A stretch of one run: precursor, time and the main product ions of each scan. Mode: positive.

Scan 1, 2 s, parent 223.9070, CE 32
208.0328: 100; 210.0121: 57; 183.9120: 22; 209.0120: 16; 207.0315: 15; 193.9621: 15; 205.9646: 11; 201.9228: 10; 208.9592: 8; 175.9538: 7

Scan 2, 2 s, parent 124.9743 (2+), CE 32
111.0237: 100; 124.9740: 69; 97.0280: 54; 133.9794: 39; 79.0543: 30; 97.0079: 28; 88.9525: 27; 97.0644: 25; 81.0699: 21; 97.0403: 20

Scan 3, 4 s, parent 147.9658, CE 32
103.9394: 100; 121.9497: 45; 84.9596: 30; 53.9393: 24; 69.9341: 21; 130.0284: 18; 129.9462: 17; 70.9420: 16; 90.9477: 14; 88.9522: 14

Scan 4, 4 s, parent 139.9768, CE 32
74.0965: 100; 96.0785: 21; 114.0894: 17; 130.9819: 8; 116.9662: 5; 94.0650: 3; 129.9859: 3; 94.9430: 2; 95.0247: 2; 122.0307: 2

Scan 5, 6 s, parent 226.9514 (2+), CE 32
228.9993: 100; 210.9904: 18; 192.9805: 10; 90.9767: 10; 183.9131: 9; 247.0121: 8; 136.9039: 7; 230.9996: 6; 132.9020: 3; 209.0233: 2

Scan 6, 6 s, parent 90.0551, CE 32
72.0809: 100; 72.9373: 57; 71.9296: 10; 70.0654: 5; 71.9520: 2

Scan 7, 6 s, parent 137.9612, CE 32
121.0290: 100; 110.0595: 60; 92.9485: 51; 95.0862: 39; 120.0439: 33; 95.0498: 33

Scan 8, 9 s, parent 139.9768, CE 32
74.0965: 100; 96.0785: 23; 114.0890: 15; 130.9822: 8; 116.9656: 3; 129.9878: 3; 94.0647: 3; 93.9358: 2

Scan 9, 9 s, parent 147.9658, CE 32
103.9395: 100; 130.0284: 38; 121.9503: 38; 53.9395: 30; 84.9593: 26; 129.9470: 22; 102.0900: 22; 111.0231: 21; 69.9339: 18; 88.9520: 17

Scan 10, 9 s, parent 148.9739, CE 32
105.9349: 100; 121.0276: 93; 84.9598: 62; 111.0235: 62; 123.9454: 36; 106.9920: 33; 55.9349: 33; 125.0026: 31; 71.9290: 15; 97.0073: 15

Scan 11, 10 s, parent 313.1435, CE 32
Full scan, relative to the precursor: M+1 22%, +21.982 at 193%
299.0611: 100; 91.0542: 81; 149.0231: 46; 281.0519: 21; 283.0308: 15; 254.9114: 11; 73.0977: 10

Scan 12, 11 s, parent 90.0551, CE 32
72.0809: 100; 72.9372: 55; 71.9295: 9; 70.0653: 5; 71.9522: 3; 90.0554: 2

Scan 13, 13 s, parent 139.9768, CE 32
74.0965: 100; 96.0783: 23; 114.0894: 17; 130.9820: 8; 116.9667: 3

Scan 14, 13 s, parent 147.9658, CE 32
103.9396: 100; 121.9503: 40; 130.0296: 39; 53.9395: 33; 84.9598: 30; 102.0910: 24; 111.0231: 21; 121.0291: 20; 129.9478: 16; 70.9420: 13

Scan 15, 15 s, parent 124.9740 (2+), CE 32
124.9746: 100; 111.0236: 76; 97.0284: 43; 133.9797: 41; 88.9525: 36; 97.0077: 34; 97.0405: 24; 92.9003: 23; 128.9864: 22; 69.0337: 21

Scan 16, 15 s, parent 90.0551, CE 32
72.0809: 100; 72.9372: 63; 71.9295: 10; 70.0657: 5; 71.9521: 2

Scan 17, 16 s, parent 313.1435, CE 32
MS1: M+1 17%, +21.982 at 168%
299.0603: 100; 91.0545: 92; 149.0239: 39; 281.0517: 19; 254.9097: 15; 265.0210: 14; 295.1955: 11; 283.0278: 10; 70.0868: 8; 62.9690: 8

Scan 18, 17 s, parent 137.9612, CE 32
121.0290: 100; 110.0605: 89; 95.0496: 53; 95.0854: 39; 114.0748: 36

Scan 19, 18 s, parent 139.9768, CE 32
74.0964: 100; 96.0784: 21; 114.0889: 17; 130.9817: 8; 116.9663: 4; 94.0641: 3; 112.0381: 3; 54.9719: 2; 107.8899: 2

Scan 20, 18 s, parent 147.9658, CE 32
103.9399: 100; 130.0282: 44; 121.9499: 37; 84.9594: 35; 111.0235: 30; 53.9394: 28; 70.9417: 19; 121.0281: 18; 130.0877: 18; 102.0906: 16

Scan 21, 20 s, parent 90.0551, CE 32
72.0809: 100; 72.9372: 57; 71.9294: 10; 70.0654: 4; 71.9519: 3; 90.0554: 2

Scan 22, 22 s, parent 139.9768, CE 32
74.0965: 100; 96.0786: 25; 114.0887: 16; 130.9814: 7; 71.0928: 3; 116.9663: 3; 60.0137: 3; 93.9361: 3

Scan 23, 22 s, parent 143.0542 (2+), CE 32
128.9869: 100; 125.0232: 60; 98.0603: 47; 147.9574: 47; 84.9599: 47; 115.0865: 42; 118.9528: 42; 129.9854: 37; 69.0332: 31; 170.5821: 26

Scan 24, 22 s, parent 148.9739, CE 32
121.0275: 100; 84.9598: 73; 111.0232: 66; 105.9351: 65; 106.9922: 46; 125.0032: 34; 55.9345: 25; 123.9453: 19; 93.0124: 16; 78.9966: 15

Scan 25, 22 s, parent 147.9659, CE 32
103.9392: 100; 53.9392: 42; 121.9496: 41; 84.9594: 33; 130.0286: 24; 102.0902: 19; 111.0238: 18; 69.9341: 14; 120.0567: 13; 121.0290: 13

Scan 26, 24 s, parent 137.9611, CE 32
121.0287: 100; 110.0591: 70; 95.0854: 54; 95.0497: 35; 64.9609: 28; 69.0427: 27

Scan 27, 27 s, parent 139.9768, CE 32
74.0965: 100; 96.0785: 24; 114.0895: 16; 130.9816: 8; 116.9665: 3; 94.0635: 3; 129.9849: 3; 94.0999: 2

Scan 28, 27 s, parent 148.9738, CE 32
121.0276: 100; 105.9351: 67; 111.0237: 63; 84.9599: 59; 106.9922: 38; 55.9348: 28; 125.0038: 26; 123.9449: 19; 71.9290: 17; 139.0183: 14

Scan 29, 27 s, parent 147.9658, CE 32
103.9397: 100; 130.0294: 47; 121.9503: 41; 84.9598: 33; 53.9395: 27; 102.0920: 25; 120.0567: 20; 70.9421: 19; 133.9426: 18; 121.0291: 18

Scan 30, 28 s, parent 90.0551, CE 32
72.0809: 100; 72.9372: 47; 71.9519: 9; 71.9293: 9; 70.0655: 4

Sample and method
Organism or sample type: Homo sapiens
MS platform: Thermo Q Exactive HF-X Orbitrap
Run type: standard
Material: NIST SRM 1950 blood plasma
Sample: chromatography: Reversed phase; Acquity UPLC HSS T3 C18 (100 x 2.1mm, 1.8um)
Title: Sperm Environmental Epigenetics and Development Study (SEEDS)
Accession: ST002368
